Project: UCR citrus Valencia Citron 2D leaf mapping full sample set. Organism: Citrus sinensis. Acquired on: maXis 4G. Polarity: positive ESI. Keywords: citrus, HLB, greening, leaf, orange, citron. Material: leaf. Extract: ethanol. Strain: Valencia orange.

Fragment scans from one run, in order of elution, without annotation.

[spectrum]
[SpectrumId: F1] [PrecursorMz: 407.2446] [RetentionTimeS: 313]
m_z 233.030; y 180
m_z 241.068; y 126
m_z 326.091; y 84
m_z 328.075; y 119
m_z 333.205; y 84
m_z 347.175; y 103
m_z 359.251; y 96
m_z 384.068; y 100
m_z 390.134; y 84
m_z 407.240; y 999

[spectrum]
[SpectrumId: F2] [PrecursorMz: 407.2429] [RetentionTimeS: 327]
m_z 146.126; y 64
m_z 276.127; y 80
m_z 287.129; y 64
m_z 308.161; y 80
m_z 309.175; y 64
m_z 351.192; y 66
m_z 365.090; y 62
m_z 405.229; y 112
m_z 405.286; y 68
m_z 407.241; y 999

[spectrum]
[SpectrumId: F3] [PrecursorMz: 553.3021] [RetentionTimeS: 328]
m_z 281.050; y 53
m_z 289.053; y 75
m_z 315.196; y 50
m_z 333.114; y 70
m_z 401.180; y 58
m_z 403.193; y 50
m_z 495.255; y 63
m_z 537.674; y 53
m_z 551.287; y 527
m_z 553.301; y 999

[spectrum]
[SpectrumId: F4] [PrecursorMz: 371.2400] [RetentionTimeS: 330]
m_z 105.074; y 106
m_z 112.996; y 127
m_z 124.044; y 113
m_z 165.044; y 92
m_z 244.091; y 127
m_z 338.241; y 102
m_z 341.100; y 106
m_z 369.205; y 106
m_z 369.307; y 95
m_z 371.244; y 999

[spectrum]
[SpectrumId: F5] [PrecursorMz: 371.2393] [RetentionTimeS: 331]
m_z 105.036; y 86
m_z 163.028; y 61
m_z 165.119; y 53
m_z 269.188; y 76
m_z 270.082; y 66
m_z 286.123; y 68
m_z 329.195; y 103
m_z 340.095; y 55
m_z 360.080; y 86
m_z 371.241; y 999

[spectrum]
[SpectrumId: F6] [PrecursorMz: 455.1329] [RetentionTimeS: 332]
m_z 198.122; y 44
m_z 225.024; y 38
m_z 231.137; y 43
m_z 361.988; y 34
m_z 394.146; y 46
m_z 407.167; y 53
m_z 411.111; y 44
m_z 425.086; y 308
m_z 440.108; y 180
m_z 455.136; y 999

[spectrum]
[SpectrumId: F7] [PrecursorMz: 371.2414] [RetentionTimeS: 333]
m_z 174.132; y 98
m_z 202.963; y 72
m_z 255.152; y 98
m_z 277.220; y 76
m_z 298.081; y 76
m_z 318.661; y 148
m_z 329.063; y 79
m_z 343.087; y 95
m_z 351.242; y 83
m_z 371.241; y 999

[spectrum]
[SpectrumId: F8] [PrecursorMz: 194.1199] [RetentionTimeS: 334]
m_z 107.963; y 162
m_z 151.065; y 69
m_z 152.049; y 74
m_z 163.088; y 72
m_z 166.090; y 69
m_z 167.951; y 77
m_z 170.068; y 66
m_z 171.112; y 66
m_z 187.964; y 72
m_z 194.118; y 999

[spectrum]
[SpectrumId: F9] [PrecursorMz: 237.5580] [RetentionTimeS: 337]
m_z 81.033; y 819
m_z 152.962; y 589
m_z 178.127; y 692
m_z 197.036; y 743
m_z 204.006; y 640
m_z 210.043; y 999
m_z 217.052; y 768
m_z 219.961; y 282
m_z 226.042; y 512

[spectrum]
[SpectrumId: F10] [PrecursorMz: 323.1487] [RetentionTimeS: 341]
m_z 83.050; y 55
m_z 109.065; y 64
m_z 131.088; y 68
m_z 193.144; y 84
m_z 214.141; y 114
m_z 217.262; y 59
m_z 275.206; y 64
m_z 305.166; y 57
m_z 321.240; y 66
m_z 323.149; y 999

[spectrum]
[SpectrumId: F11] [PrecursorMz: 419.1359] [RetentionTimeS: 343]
m_z 300.063; y 79
m_z 328.062; y 160
m_z 331.041; y 103
m_z 346.071; y 192
m_z 361.091; y 155
m_z 373.070; y 71
m_z 389.085; y 766
m_z 390.086; y 123
m_z 404.118; y 236
m_z 419.137; y 999

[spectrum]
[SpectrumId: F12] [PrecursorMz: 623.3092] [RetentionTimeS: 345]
m_z 163.079; y 92
m_z 228.914; y 86
m_z 288.935; y 89
m_z 323.150; y 999
m_z 324.162; y 130
m_z 325.204; y 136
m_z 409.087; y 105
m_z 434.985; y 114
m_z 477.998; y 92
m_z 621.388; y 83

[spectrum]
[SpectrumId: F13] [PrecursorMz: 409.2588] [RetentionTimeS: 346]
m_z 175.020; y 61
m_z 289.181; y 78
m_z 298.036; y 67
m_z 299.106; y 46
m_z 309.125; y 44
m_z 341.654; y 73
m_z 363.265; y 52
m_z 368.739; y 70
m_z 371.246; y 52
m_z 409.259; y 999

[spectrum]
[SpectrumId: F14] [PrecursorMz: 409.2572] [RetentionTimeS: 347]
m_z 117.095; y 83
m_z 245.148; y 79
m_z 255.115; y 87
m_z 258.114; y 71
m_z 266.994; y 83
m_z 339.831; y 170
m_z 347.261; y 119
m_z 369.089; y 63
m_z 407.208; y 75
m_z 409.258; y 999

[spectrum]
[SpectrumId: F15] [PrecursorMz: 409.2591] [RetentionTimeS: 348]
m_z 110.062; y 48
m_z 175.137; y 45
m_z 177.059; y 89
m_z 227.029; y 47
m_z 293.145; y 41
m_z 349.089; y 43
m_z 358.004; y 48
m_z 367.260; y 41
m_z 380.012; y 45
m_z 409.257; y 999

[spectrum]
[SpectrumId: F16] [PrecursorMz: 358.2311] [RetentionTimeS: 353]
m_z 259.047; y 12
m_z 271.120; y 10
m_z 298.085; y 12
m_z 326.170; y 14
m_z 339.043; y 10
m_z 342.200; y 141
m_z 343.205; y 38
m_z 344.090; y 14
m_z 346.177; y 25
m_z 358.231; y 999

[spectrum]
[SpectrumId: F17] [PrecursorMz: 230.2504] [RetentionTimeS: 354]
m_z 133.102; y 50
m_z 143.992; y 124
m_z 195.016; y 67
m_z 209.990; y 98
m_z 210.983; y 118
m_z 212.255; y 131
m_z 230.251; y 999

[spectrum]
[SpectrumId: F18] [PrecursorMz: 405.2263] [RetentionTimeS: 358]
m_z 79.065; y 19
m_z 230.064; y 17
m_z 261.080; y 19
m_z 332.047; y 24
m_z 347.076; y 41
m_z 357.060; y 20
m_z 375.070; y 34
m_z 402.722; y 27
m_z 403.150; y 21
m_z 405.226; y 999

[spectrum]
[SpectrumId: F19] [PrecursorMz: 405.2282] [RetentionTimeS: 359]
m_z 269.043; y 20
m_z 289.039; y 26
m_z 332.054; y 71
m_z 347.073; y 143
m_z 357.064; y 53
m_z 374.999; y 19
m_z 375.071; y 94
m_z 390.099; y 55
m_z 403.124; y 33
m_z 405.227; y 999

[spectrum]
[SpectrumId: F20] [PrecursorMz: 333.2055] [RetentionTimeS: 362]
m_z 100.973; y 90
m_z 171.100; y 118
m_z 220.994; y 130
m_z 252.070; y 98
m_z 265.059; y 94
m_z 266.815; y 55
m_z 331.205; y 55
m_z 333.207; y 999

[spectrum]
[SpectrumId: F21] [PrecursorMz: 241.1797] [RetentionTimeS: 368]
m_z 81.031; y 999
m_z 110.070; y 94
m_z 139.073; y 354
m_z 142.060; y 171
m_z 153.091; y 501
m_z 154.095; y 80
m_z 183.141; y 183
m_z 204.050; y 87
m_z 224.047; y 104
m_z 241.181; y 234

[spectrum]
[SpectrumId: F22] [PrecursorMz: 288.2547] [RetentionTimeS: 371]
m_z 88.077; y 244
m_z 93.072; y 37
m_z 106.087; y 671
m_z 113.067; y 35
m_z 226.992; y 38
m_z 227.203; y 180
m_z 228.207; y 39
m_z 270.243; y 47
m_z 275.082; y 32
m_z 288.258; y 999

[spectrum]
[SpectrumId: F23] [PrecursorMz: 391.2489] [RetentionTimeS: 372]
m_z 198.012; y 40
m_z 227.062; y 50
m_z 257.160; y 52
m_z 329.080; y 49
m_z 331.076; y 43
m_z 356.085; y 50
m_z 359.079; y 92
m_z 374.098; y 42
m_z 389.125; y 259
m_z 391.245; y 999

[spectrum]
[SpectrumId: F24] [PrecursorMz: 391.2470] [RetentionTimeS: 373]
m_z 186.071; y 76
m_z 197.009; y 133
m_z 220.046; y 99
m_z 285.069; y 78
m_z 341.068; y 81
m_z 359.076; y 318
m_z 366.886; y 86
m_z 374.097; y 117
m_z 389.121; y 308
m_z 391.247; y 999

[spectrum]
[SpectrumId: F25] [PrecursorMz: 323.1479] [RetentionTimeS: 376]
m_z 127.151; y 79
m_z 202.027; y 79
m_z 204.105; y 83
m_z 215.114; y 85
m_z 225.034; y 65
m_z 269.138; y 70
m_z 289.148; y 90
m_z 294.126; y 76
m_z 321.161; y 105
m_z 323.149; y 999

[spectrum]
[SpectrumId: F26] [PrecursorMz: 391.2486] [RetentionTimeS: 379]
m_z 93.074; y 44
m_z 145.029; y 37
m_z 151.111; y 37
m_z 253.106; y 36
m_z 341.062; y 51
m_z 359.061; y 36
m_z 371.025; y 33
m_z 381.096; y 42
m_z 389.125; y 162
m_z 391.246; y 999

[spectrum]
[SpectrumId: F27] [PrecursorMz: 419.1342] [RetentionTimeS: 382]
m_z 105.030; y 634
m_z 133.107; y 595
m_z 156.072; y 595
m_z 165.054; y 826
m_z 259.006; y 634
m_z 274.052; y 845
m_z 347.074; y 883
m_z 389.090; y 999
m_z 390.089; y 979
m_z 409.158; y 960

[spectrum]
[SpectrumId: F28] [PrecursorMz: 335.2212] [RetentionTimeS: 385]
m_z 87.045; y 72
m_z 105.060; y 62
m_z 135.095; y 64
m_z 153.023; y 74
m_z 251.088; y 64
m_z 280.067; y 69
m_z 282.044; y 74
m_z 310.102; y 72
m_z 333.227; y 64
m_z 335.223; y 999

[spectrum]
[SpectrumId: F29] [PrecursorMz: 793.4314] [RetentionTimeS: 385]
m_z 87.041; y 40
m_z 121.067; y 79
m_z 250.127; y 46
m_z 287.146; y 44
m_z 344.900; y 52
m_z 398.124; y 50
m_z 523.290; y 46
m_z 529.073; y 42
m_z 681.665; y 63
m_z 793.435; y 999

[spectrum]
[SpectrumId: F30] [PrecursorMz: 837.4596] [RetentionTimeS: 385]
m_z 133.088; y 40
m_z 177.039; y 49
m_z 242.082; y 37
m_z 271.154; y 37
m_z 314.190; y 37
m_z 567.304; y 36
m_z 592.562; y 33
m_z 833.509; y 117
m_z 834.519; y 52
m_z 837.465; y 999

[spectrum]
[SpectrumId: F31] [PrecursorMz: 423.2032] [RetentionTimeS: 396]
m_z 79.066; y 108
m_z 171.083; y 78
m_z 231.139; y 88
m_z 233.906; y 85
m_z 242.076; y 81
m_z 290.073; y 61
m_z 354.995; y 75
m_z 362.167; y 81
m_z 395.183; y 95
m_z 423.203; y 999

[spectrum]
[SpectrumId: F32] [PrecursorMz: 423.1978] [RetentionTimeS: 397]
m_z 172.080; y 617
m_z 223.092; y 676
m_z 268.974; y 999
m_z 297.972; y 588
m_z 322.095; y 764
m_z 326.037; y 910
m_z 359.045; y 588
m_z 379.020; y 764
m_z 395.145; y 705
m_z 404.893; y 617

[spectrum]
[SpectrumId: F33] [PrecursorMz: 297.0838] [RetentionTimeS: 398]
m_z 227.025; y 297
m_z 248.992; y 336
m_z 249.988; y 442
m_z 265.018; y 389
m_z 267.003; y 633
m_z 281.054; y 999
m_z 282.052; y 412
m_z 283.024; y 595
m_z 284.033; y 420
m_z 297.087; y 282

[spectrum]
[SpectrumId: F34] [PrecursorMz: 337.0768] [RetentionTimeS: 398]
m_z 196.032; y 148
m_z 215.018; y 114
m_z 226.052; y 93
m_z 255.023; y 105
m_z 268.927; y 110
m_z 283.932; y 105
m_z 301.070; y 101
m_z 335.181; y 97
m_z 335.222; y 110
m_z 337.078; y 999

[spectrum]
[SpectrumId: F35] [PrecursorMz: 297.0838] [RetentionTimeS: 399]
m_z 225.046; y 364
m_z 225.073; y 190
m_z 227.043; y 288
m_z 265.018; y 445
m_z 266.022; y 266
m_z 267.003; y 212
m_z 281.052; y 999
m_z 282.052; y 467
m_z 283.039; y 483
m_z 297.081; y 201

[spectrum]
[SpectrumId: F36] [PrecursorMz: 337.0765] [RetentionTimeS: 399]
m_z 81.073; y 126
m_z 113.963; y 78
m_z 210.994; y 70
m_z 224.058; y 61
m_z 225.117; y 130
m_z 251.139; y 100
m_z 267.018; y 52
m_z 281.036; y 74
m_z 335.077; y 200
m_z 337.074; y 999

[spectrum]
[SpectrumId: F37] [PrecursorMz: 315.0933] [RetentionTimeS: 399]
m_z 191.006; y 206
m_z 209.015; y 284
m_z 223.064; y 999
m_z 224.065; y 245
m_z 225.042; y 779
m_z 226.044; y 261
m_z 266.999; y 139
m_z 283.028; y 184
m_z 299.064; y 270
m_z 300.062; y 147

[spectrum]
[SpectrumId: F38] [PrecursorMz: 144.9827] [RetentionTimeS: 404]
m_z 121.965; y 999
m_z 123.859; y 34
m_z 123.895; y 27
m_z 123.966; y 86
m_z 131.923; y 52
m_z 131.962; y 336
m_z 132.975; y 49
m_z 133.961; y 82
m_z 144.984; y 731

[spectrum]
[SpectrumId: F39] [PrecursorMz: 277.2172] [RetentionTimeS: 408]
m_z 79.056; y 53
m_z 93.071; y 269
m_z 109.101; y 63
m_z 111.087; y 75
m_z 121.100; y 87
m_z 135.119; y 177
m_z 149.135; y 103
m_z 203.133; y 85
m_z 230.102; y 60
m_z 277.219; y 999

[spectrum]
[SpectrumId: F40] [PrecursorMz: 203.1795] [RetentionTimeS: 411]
m_z 93.068; y 132
m_z 109.103; y 93
m_z 119.085; y 116
m_z 133.103; y 101
m_z 143.988; y 112
m_z 161.118; y 159
m_z 162.960; y 101
m_z 163.970; y 93
m_z 176.155; y 101
m_z 203.183; y 999

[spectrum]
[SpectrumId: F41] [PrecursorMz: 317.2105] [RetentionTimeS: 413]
m_z 163.116; y 103
m_z 165.970; y 98
m_z 171.104; y 84
m_z 209.116; y 70
m_z 225.053; y 107
m_z 227.891; y 89
m_z 296.103; y 98
m_z 299.196; y 215
m_z 315.193; y 107
m_z 317.209; y 999

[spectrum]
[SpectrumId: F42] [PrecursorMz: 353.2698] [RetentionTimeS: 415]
m_z 113.963; y 171
m_z 254.894; y 181
m_z 261.223; y 999
m_z 313.180; y 338
m_z 323.143; y 342
m_z 331.197; y 490
m_z 332.195; y 181
m_z 335.264; y 195
m_z 351.257; y 323
m_z 353.275; y 918

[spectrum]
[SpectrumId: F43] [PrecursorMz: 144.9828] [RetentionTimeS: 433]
m_z 104.946; y 26
m_z 121.030; y 36
m_z 121.966; y 999
m_z 123.964; y 154
m_z 131.962; y 488
m_z 133.021; y 21
m_z 133.961; y 133
m_z 144.981; y 665

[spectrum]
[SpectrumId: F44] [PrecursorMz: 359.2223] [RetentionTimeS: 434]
m_z 130.989; y 43
m_z 159.013; y 43
m_z 181.056; y 43
m_z 187.146; y 45
m_z 281.144; y 53
m_z 283.078; y 49
m_z 324.062; y 55
m_z 329.145; y 66
m_z 338.171; y 51
m_z 359.223; y 999

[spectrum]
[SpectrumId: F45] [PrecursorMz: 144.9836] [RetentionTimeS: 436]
m_z 84.963; y 55
m_z 102.970; y 35
m_z 121.967; y 999
m_z 122.055; y 22
m_z 123.966; y 102
m_z 131.964; y 269
m_z 133.962; y 88
m_z 144.984; y 579

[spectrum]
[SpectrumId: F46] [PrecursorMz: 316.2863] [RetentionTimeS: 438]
m_z 88.075; y 151
m_z 106.088; y 999
m_z 107.085; y 151
m_z 116.004; y 133
m_z 149.066; y 403
m_z 171.020; y 142
m_z 255.233; y 183
m_z 273.937; y 160
m_z 298.271; y 211
m_z 316.288; y 912

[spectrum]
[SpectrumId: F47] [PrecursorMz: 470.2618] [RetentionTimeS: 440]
m_z 307.129; y 31
m_z 333.141; y 37
m_z 335.162; y 40
m_z 349.173; y 79
m_z 350.172; y 51
m_z 378.182; y 31
m_z 454.228; y 121
m_z 455.229; y 39
m_z 455.296; y 33
m_z 470.263; y 999

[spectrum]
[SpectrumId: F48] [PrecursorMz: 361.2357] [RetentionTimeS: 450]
m_z 135.041; y 88
m_z 149.088; y 83
m_z 174.099; y 88
m_z 192.877; y 71
m_z 221.043; y 80
m_z 251.037; y 103
m_z 298.083; y 86
m_z 303.226; y 83
m_z 359.229; y 77
m_z 361.240; y 999

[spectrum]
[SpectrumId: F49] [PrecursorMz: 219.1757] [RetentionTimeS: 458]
m_z 105.033; y 178
m_z 133.105; y 115
m_z 135.082; y 130
m_z 158.017; y 149
m_z 159.013; y 135
m_z 185.048; y 130
m_z 196.009; y 96
m_z 197.010; y 115
m_z 202.988; y 101
m_z 219.176; y 999

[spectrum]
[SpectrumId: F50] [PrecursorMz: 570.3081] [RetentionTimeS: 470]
m_z 89.061; y 39
m_z 105.070; y 487
m_z 133.089; y 46
m_z 160.063; y 40
m_z 243.152; y 39
m_z 507.304; y 50
m_z 567.299; y 84
m_z 567.825; y 172
m_z 568.334; y 116
m_z 570.310; y 999

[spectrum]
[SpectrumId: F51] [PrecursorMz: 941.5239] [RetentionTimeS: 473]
m_z 89.059; y 113
m_z 177.117; y 132
m_z 202.868; y 98
m_z 376.958; y 88
m_z 398.434; y 98
m_z 622.001; y 139
m_z 703.946; y 85
m_z 750.539; y 98
m_z 937.582; y 135
m_z 941.522; y 999

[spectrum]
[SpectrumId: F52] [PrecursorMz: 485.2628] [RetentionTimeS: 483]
m_z 149.000; y 999
m_z 177.059; y 273
m_z 245.225; y 295
m_z 291.895; y 318
m_z 337.325; y 284
m_z 368.680; y 295
m_z 415.212; y 284
m_z 482.280; y 307
m_z 482.784; y 500
m_z 483.322; y 318

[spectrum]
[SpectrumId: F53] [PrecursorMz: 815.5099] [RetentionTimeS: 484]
m_z 154.020; y 37
m_z 177.049; y 44
m_z 215.098; y 40
m_z 435.261; y 52
m_z 479.252; y 51
m_z 729.379; y 39
m_z 729.420; y 40
m_z 811.548; y 45
m_z 812.547; y 40
m_z 815.512; y 999

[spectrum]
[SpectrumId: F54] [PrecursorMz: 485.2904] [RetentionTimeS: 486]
m_z 364.202; y 79
m_z 439.731; y 69
m_z 460.180; y 73
m_z 467.252; y 62
m_z 472.849; y 79
m_z 474.320; y 165
m_z 480.178; y 107
m_z 482.283; y 324
m_z 483.288; y 109
m_z 485.288; y 999

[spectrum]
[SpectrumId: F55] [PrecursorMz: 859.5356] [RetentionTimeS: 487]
m_z 133.087; y 34
m_z 199.099; y 23
m_z 315.180; y 34
m_z 419.231; y 40
m_z 507.268; y 22
m_z 523.269; y 25
m_z 773.427; y 69
m_z 774.429; y 33
m_z 855.587; y 42
m_z 859.537; y 999

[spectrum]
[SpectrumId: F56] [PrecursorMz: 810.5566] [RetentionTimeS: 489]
m_z 87.051; y 103
m_z 121.109; y 112
m_z 146.105; y 106
m_z 247.210; y 346
m_z 291.237; y 128
m_z 375.169; y 106
m_z 683.449; y 140
m_z 729.386; y 112
m_z 793.522; y 200
m_z 810.554; y 999

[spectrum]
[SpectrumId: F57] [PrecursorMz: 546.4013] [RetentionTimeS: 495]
m_z 89.060; y 424
m_z 133.085; y 217
m_z 166.943; y 182
m_z 199.096; y 156
m_z 209.129; y 156
m_z 247.204; y 469
m_z 248.209; y 177
m_z 403.238; y 217
m_z 529.379; y 262
m_z 546.405; y 999

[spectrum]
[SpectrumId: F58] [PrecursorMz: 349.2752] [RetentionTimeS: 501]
m_z 123.081; y 44
m_z 161.138; y 31
m_z 179.144; y 157
m_z 192.025; y 40
m_z 221.020; y 31
m_z 270.992; y 30
m_z 293.208; y 35
m_z 307.174; y 31
m_z 331.252; y 56
m_z 349.276; y 999

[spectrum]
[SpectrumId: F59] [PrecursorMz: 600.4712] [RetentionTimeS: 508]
m_z 85.102; y 315
m_z 113.138; y 405
m_z 177.124; y 387
m_z 221.138; y 288
m_z 371.214; y 279
m_z 389.167; y 252
m_z 455.522; y 261
m_z 583.449; y 567
m_z 584.448; y 549
m_z 600.475; y 999

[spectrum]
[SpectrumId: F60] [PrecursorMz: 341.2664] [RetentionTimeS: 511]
m_z 121.963; y 76
m_z 146.903; y 56
m_z 163.077; y 89
m_z 257.073; y 59
m_z 279.843; y 59
m_z 297.027; y 69
m_z 300.876; y 129
m_z 317.857; y 63
m_z 319.841; y 99
m_z 341.269; y 999

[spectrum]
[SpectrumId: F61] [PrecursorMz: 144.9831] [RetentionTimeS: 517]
m_z 121.966; y 999
m_z 122.968; y 37
m_z 123.964; y 104
m_z 131.963; y 340
m_z 133.961; y 37
m_z 144.983; y 651

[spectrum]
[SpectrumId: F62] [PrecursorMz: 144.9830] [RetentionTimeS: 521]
m_z 121.967; y 999
m_z 122.971; y 25
m_z 123.965; y 134
m_z 131.963; y 213
m_z 133.958; y 20
m_z 144.983; y 604

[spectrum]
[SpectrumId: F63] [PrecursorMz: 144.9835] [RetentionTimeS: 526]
m_z 121.967; y 999
m_z 123.966; y 118
m_z 131.963; y 324
m_z 133.959; y 22
m_z 144.984; y 562

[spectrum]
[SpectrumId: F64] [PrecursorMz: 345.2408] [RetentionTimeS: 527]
m_z 143.994; y 73
m_z 216.052; y 73
m_z 238.856; y 89
m_z 263.042; y 102
m_z 288.862; y 106
m_z 298.876; y 73
m_z 300.871; y 110
m_z 320.100; y 134
m_z 337.204; y 81
m_z 345.239; y 999

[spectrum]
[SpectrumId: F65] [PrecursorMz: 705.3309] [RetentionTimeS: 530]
m_z 237.069; y 70
m_z 447.220; y 72
m_z 475.212; y 179
m_z 476.221; y 100
m_z 535.238; y 61
m_z 536.235; y 109
m_z 549.197; y 72
m_z 608.267; y 999
m_z 609.267; y 307
m_z 610.270; y 63

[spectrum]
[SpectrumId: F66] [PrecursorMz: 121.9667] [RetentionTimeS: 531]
m_z 98.939; y 93
m_z 121.967; y 999

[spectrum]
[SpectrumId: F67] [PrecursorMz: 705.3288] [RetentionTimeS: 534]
m_z 251.086; y 49
m_z 447.215; y 63
m_z 475.217; y 60
m_z 503.218; y 68
m_z 535.228; y 75
m_z 549.242; y 101
m_z 607.269; y 78
m_z 608.265; y 999
m_z 609.266; y 280
m_z 610.269; y 115

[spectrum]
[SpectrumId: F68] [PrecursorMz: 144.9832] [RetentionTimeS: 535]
m_z 121.967; y 999
m_z 123.964; y 73
m_z 131.963; y 300
m_z 133.963; y 26
m_z 144.983; y 522

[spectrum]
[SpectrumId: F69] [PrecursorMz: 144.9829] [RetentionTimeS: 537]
m_z 121.966; y 999
m_z 122.970; y 41
m_z 123.966; y 154
m_z 131.962; y 398
m_z 133.966; y 36
m_z 144.983; y 542

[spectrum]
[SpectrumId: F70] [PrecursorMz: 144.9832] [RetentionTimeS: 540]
m_z 121.942; y 22
m_z 121.967; y 999
m_z 123.964; y 110
m_z 131.963; y 330
m_z 133.963; y 26
m_z 144.984; y 551

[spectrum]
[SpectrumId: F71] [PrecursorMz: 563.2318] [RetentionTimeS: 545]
m_z 391.152; y 60
m_z 419.239; y 92
m_z 453.122; y 90
m_z 461.212; y 62
m_z 476.186; y 69
m_z 490.202; y 104
m_z 507.245; y 67
m_z 517.229; y 185
m_z 535.240; y 129
m_z 563.235; y 999

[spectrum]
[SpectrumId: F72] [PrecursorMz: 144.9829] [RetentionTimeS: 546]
m_z 103.956; y 31
m_z 121.967; y 999
m_z 123.966; y 137
m_z 131.962; y 298
m_z 133.959; y 26
m_z 144.984; y 518

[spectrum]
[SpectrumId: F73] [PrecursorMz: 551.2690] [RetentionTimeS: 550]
m_z 272.107; y 37
m_z 405.222; y 40
m_z 435.218; y 40
m_z 463.213; y 59
m_z 464.213; y 38
m_z 521.252; y 78
m_z 533.252; y 94
m_z 534.261; y 36
m_z 549.251; y 293
m_z 551.266; y 999

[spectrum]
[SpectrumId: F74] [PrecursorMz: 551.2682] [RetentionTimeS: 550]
m_z 421.237; y 18
m_z 431.193; y 17
m_z 433.198; y 14
m_z 446.209; y 20
m_z 463.215; y 47
m_z 521.251; y 18
m_z 533.258; y 49
m_z 534.264; y 17
m_z 549.251; y 192
m_z 551.268; y 999

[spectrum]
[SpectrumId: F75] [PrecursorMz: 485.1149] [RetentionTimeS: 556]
m_z 225.058; y 19
m_z 299.957; y 11
m_z 323.969; y 16
m_z 329.982; y 13
m_z 346.059; y 11
m_z 388.799; y 15
m_z 426.453; y 11
m_z 447.113; y 11
m_z 477.816; y 13
m_z 485.114; y 999

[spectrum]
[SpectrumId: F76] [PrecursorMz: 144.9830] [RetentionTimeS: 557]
m_z 121.967; y 999
m_z 123.965; y 110
m_z 131.962; y 274
m_z 133.960; y 52
m_z 144.983; y 539

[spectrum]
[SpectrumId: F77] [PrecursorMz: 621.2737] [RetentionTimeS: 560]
m_z 405.180; y 123
m_z 433.207; y 149
m_z 445.208; y 161
m_z 503.242; y 116
m_z 519.231; y 118
m_z 521.282; y 102
m_z 547.241; y 206
m_z 549.250; y 220
m_z 593.283; y 144
m_z 621.268; y 999

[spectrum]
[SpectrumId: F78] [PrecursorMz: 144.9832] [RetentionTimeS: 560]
m_z 121.967; y 999
m_z 123.966; y 116
m_z 131.962; y 387
m_z 133.962; y 76
m_z 144.983; y 518

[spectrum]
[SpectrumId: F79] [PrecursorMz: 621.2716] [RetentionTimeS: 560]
m_z 433.210; y 132
m_z 447.217; y 99
m_z 461.196; y 101
m_z 474.207; y 48
m_z 520.246; y 57
m_z 521.273; y 66
m_z 547.235; y 94
m_z 549.255; y 90
m_z 593.278; y 93
m_z 621.273; y 999

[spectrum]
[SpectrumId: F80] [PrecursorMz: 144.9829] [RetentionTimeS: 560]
m_z 121.967; y 999
m_z 122.969; y 39
m_z 123.965; y 118
m_z 131.962; y 263
m_z 133.962; y 35
m_z 144.984; y 504

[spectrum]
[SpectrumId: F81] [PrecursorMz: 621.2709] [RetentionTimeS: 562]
m_z 210.932; y 99
m_z 245.937; y 102
m_z 461.205; y 133
m_z 476.208; y 102
m_z 520.235; y 128
m_z 521.262; y 194
m_z 547.224; y 235
m_z 593.268; y 102
m_z 594.279; y 105
m_z 621.269; y 999

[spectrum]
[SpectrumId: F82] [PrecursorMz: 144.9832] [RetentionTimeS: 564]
m_z 103.955; y 31
m_z 121.967; y 999
m_z 123.967; y 105
m_z 131.963; y 465
m_z 133.960; y 92
m_z 144.983; y 601

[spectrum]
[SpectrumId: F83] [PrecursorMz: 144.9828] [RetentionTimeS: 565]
m_z 121.967; y 999
m_z 122.969; y 24
m_z 123.965; y 104
m_z 131.962; y 310
m_z 144.983; y 531

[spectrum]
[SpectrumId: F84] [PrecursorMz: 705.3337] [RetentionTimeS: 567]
m_z 447.216; y 248
m_z 475.216; y 238
m_z 476.223; y 73
m_z 477.217; y 70
m_z 535.233; y 148
m_z 549.245; y 105
m_z 607.269; y 80
m_z 608.266; y 999
m_z 609.271; y 332
m_z 610.279; y 87

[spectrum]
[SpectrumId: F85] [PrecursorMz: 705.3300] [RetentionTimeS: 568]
m_z 81.071; y 83
m_z 366.162; y 83
m_z 417.201; y 86
m_z 433.209; y 115
m_z 503.201; y 109
m_z 535.234; y 123
m_z 535.266; y 83
m_z 608.263; y 999
m_z 609.279; y 468
m_z 673.043; y 103

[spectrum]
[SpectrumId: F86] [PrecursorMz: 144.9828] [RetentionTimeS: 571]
m_z 121.967; y 999
m_z 122.970; y 30
m_z 123.964; y 157
m_z 131.962; y 328
m_z 133.961; y 43
m_z 144.983; y 582

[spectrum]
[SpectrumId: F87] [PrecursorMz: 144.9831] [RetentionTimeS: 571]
m_z 121.967; y 999
m_z 123.965; y 125
m_z 131.962; y 388
m_z 133.960; y 51
m_z 144.984; y 637

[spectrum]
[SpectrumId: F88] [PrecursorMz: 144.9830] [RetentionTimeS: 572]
m_z 121.967; y 999
m_z 123.965; y 110
m_z 131.962; y 354
m_z 133.961; y 43
m_z 144.983; y 543

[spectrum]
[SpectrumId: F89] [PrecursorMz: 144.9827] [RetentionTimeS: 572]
m_z 121.967; y 999
m_z 122.968; y 27
m_z 123.965; y 147
m_z 131.962; y 360
m_z 133.961; y 39
m_z 144.983; y 626

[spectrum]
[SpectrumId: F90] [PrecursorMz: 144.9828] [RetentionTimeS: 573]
m_z 121.966; y 999
m_z 123.965; y 109
m_z 131.962; y 378
m_z 133.963; y 34
m_z 144.983; y 678

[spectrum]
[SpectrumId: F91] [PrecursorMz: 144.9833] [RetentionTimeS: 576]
m_z 121.967; y 999
m_z 122.969; y 28
m_z 123.965; y 182
m_z 131.962; y 380
m_z 133.962; y 60
m_z 144.983; y 626

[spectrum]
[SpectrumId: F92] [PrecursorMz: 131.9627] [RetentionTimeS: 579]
m_z 80.935; y 73
m_z 97.013; y 78
m_z 103.953; y 63
m_z 107.947; y 49
m_z 117.940; y 66
m_z 121.967; y 999
m_z 123.967; y 61
m_z 131.963; y 377

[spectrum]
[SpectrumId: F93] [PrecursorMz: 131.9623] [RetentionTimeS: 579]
m_z 102.892; y 47
m_z 105.943; y 67
m_z 106.017; y 91
m_z 121.967; y 999
m_z 123.970; y 152
m_z 131.960; y 228

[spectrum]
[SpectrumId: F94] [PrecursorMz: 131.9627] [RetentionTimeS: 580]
m_z 92.909; y 67
m_z 103.947; y 67
m_z 105.944; y 61
m_z 107.921; y 80
m_z 107.944; y 166
m_z 117.939; y 170
m_z 121.968; y 999
m_z 123.953; y 51
m_z 131.963; y 285

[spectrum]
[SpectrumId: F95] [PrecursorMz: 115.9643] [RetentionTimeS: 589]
m_z 74.988; y 276
m_z 82.928; y 219
m_z 82.994; y 619
m_z 92.001; y 657
m_z 92.948; y 152
m_z 92.999; y 999
m_z 93.999; y 314
m_z 101.005; y 628
m_z 104.008; y 571

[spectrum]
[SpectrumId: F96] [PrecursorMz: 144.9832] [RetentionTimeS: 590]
m_z 103.955; y 27
m_z 121.967; y 999
m_z 123.965; y 92
m_z 131.963; y 273
m_z 133.961; y 32
m_z 144.983; y 555

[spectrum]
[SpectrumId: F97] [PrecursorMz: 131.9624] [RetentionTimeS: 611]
m_z 98.953; y 51
m_z 121.967; y 999
m_z 123.964; y 90
m_z 131.962; y 422

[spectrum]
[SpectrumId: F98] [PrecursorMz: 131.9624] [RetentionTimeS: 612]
m_z 107.941; y 55
m_z 120.009; y 55
m_z 121.966; y 999
m_z 122.964; y 22
m_z 123.964; y 92
m_z 131.961; y 388

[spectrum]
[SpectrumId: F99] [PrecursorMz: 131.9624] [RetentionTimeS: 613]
m_z 103.951; y 58
m_z 107.931; y 22
m_z 121.876; y 26
m_z 121.967; y 999
m_z 123.964; y 97
m_z 131.962; y 304

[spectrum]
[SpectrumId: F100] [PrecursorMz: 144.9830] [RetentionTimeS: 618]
m_z 121.967; y 999
m_z 122.970; y 20
m_z 123.966; y 93
m_z 131.962; y 324
m_z 133.958; y 22
m_z 144.983; y 519
